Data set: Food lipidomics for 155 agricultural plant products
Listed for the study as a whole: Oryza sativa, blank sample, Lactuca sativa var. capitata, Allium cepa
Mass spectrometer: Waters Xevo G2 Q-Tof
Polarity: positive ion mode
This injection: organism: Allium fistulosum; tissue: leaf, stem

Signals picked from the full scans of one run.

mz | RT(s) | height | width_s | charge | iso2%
105.953 | 820 | 2.8e2 | 3 | - | -
139.046 | 821 | 4.4e2 | 2 | - | -
170.130 | 821 | 5.4e2 | 4 | - | -
188.963 | 821 | 4.7e2 | 3 | - | -
118.085 | 821 | 5.7e2 | 8 | - | -
171.151 | 821 | 3.2e2 | 2 | - | -
188.958 | 823 | 1.1e3 | 2 | - | -
103.956 | 823 | 6.3e2 | 2 | - | -
196.998 | 824 | 2.7e2 | 2 | - | -
197.001 | 824 | 3.1e2 | 5 | - | -
105.953 | 825 | 3.8e2 | 4 | - | -
182.988 | 825 | 5.3e2 | 2 | - | -
149.931 | 826 | 1.4e3 | 2 | - | -
105.957 | 826 | 3.0e2 | 1 | - | -
190.957 | 827 | 7.7e2 | 9 | - | -
147.934 | 827 | 8.3e2 | 6 | - | -
118.090 | 828 | 2.8e2 | 3 | - | -
147.930 | 828 | 1.1e3 | 4 | - | -
139.050 | 828 | 2.7e2 | 4 | - | -
118.084 | 829 | 6.0e2 | 3 | - | -
146.978 | 829 | 1.4e3 | 2 | - | -
190.956 | 830 | 9.3e2 | 3 | - | -
241.205 | 833 | 3.0e2 | 1 | - | -
103.955 | 833 | 6.0e2 | 3 | - | -
149.933 | 835 | 7.1e2 | 4 | - | -
155.976 | 835 | 2.9e2 | 5 | - | -
149.025 | 835 | 3.6e2 | 2 | - | -
147.931 | 835 | 8.2e2 | 4 | - | -
155.971 | 835 | 2.9e2 | 7 | - | -
118.084 | 836 | 8.5e2 | 1 | - | -
190.957 | 836 | 6.5e2 | 3 | 1 | -
129.104 | 836 | 3.0e2 | 1 | - | -
182.982 | 836 | 2.9e2 | 3 | - | -
196.999 | 837 | 2.6e2 | 2 | - | -
190.953 | 838 | 3.9e2 | 2 | - | -
190.958 | 838 | 6.4e2 | 1 | - | -
182.985 | 839 | 2.6e2 | 4 | - | -
147.933 | 839 | 6.9e2 | 4 | - | -
197.003 | 840 | 4.3e2 | 4 | - | -
171.147 | 842 | 2.8e2 | 6 | - | -
170.131 | 843 | 5.3e2 | 8 | - | -
129.062 | 843 | 4.0e2 | 2 | - | -
170.123 | 843 | 4.6e2 | 2 | - | -
118.086 | 844 | 5.8e2 | 8 | - | -
197.005 | 844 | 3.3e2 | 3 | - | -
241.202 | 845 | 2.8e2 | 3 | - | -
147.932 | 845 | 9.8e2 | 6 | - | -
155.971 | 846 | 4.6e2 | 1 | - | -
188.958 | 847 | 8.9e2 | 7 | - | -
171.142 | 847 | 4.8e2 | 2 | - | -
170.124 | 847 | 7.5e2 | 2 | - | -
103.952 | 848 | 2.6e2 | 2 | - | -
139.046 | 848 | 2.7e2 | 5 | - | -
188.954 | 849 | 6.0e2 | 3 | - | -
155.974 | 849 | 3.9e2 | 3 | - | -
196.998 | 849 | 3.1e2 | 4 | - | -
103.954 | 850 | 2.9e2 | 2 | - | -
146.978 | 850 | 9.3e2 | 2 | - | -
103.950 | 851 | 7.9e2 | 2 | - | -
147.931 | 851 | 7.5e2 | 3 | - | -
155.971 | 851 | 5.4e2 | 1 | - | -
149.028 | 852 | 3.5e2 | 2 | - | -
118.086 | 852 | 4.6e2 | 10 | - | -
103.958 | 853 | 2.7e2 | 2 | - | -
197.001 | 853 | 3.7e2 | 5 | - | -
171.144 | 854 | 3.1e2 | 3 | - | -
182.986 | 854 | 2.6e2 | 2 | - | -
129.099 | 855 | 3.6e2 | 4 | - | -
149.931 | 856 | 9.6e2 | 25 | - | -
188.965 | 856 | 4.2e2 | 2 | - | -
182.983 | 856 | 3.4e2 | 3 | - | -
170.129 | 857 | 6.8e2 | 4 | - | -
188.956 | 858 | 5.3e2 | 2 | - | -
103.956 | 858 | 3.7e2 | 2 | - | -
171.143 | 858 | 2.7e2 | 2 | - | -
197.001 | 859 | 3.6e2 | 2 | - | -
170.123 | 859 | 4.3e2 | 2 | - | -
170.130 | 860 | 4.6e2 | 3 | - | -
219.169 | 860 | 3.0e2 | 1 | - | -
103.956 | 861 | 4.8e2 | 2 | - | -
188.956 | 861 | 6.9e2 | 2 | - | -
149.934 | 862 | 8.5e2 | 3 | - | -
197.000 | 863 | 3.5e2 | 2 | - | -
103.952 | 865 | 2.9e2 | 3 | - | -
149.025 | 866 | 2.6e2 | 3 | - | -
171.151 | 867 | 3.0e2 | 4 | - | -
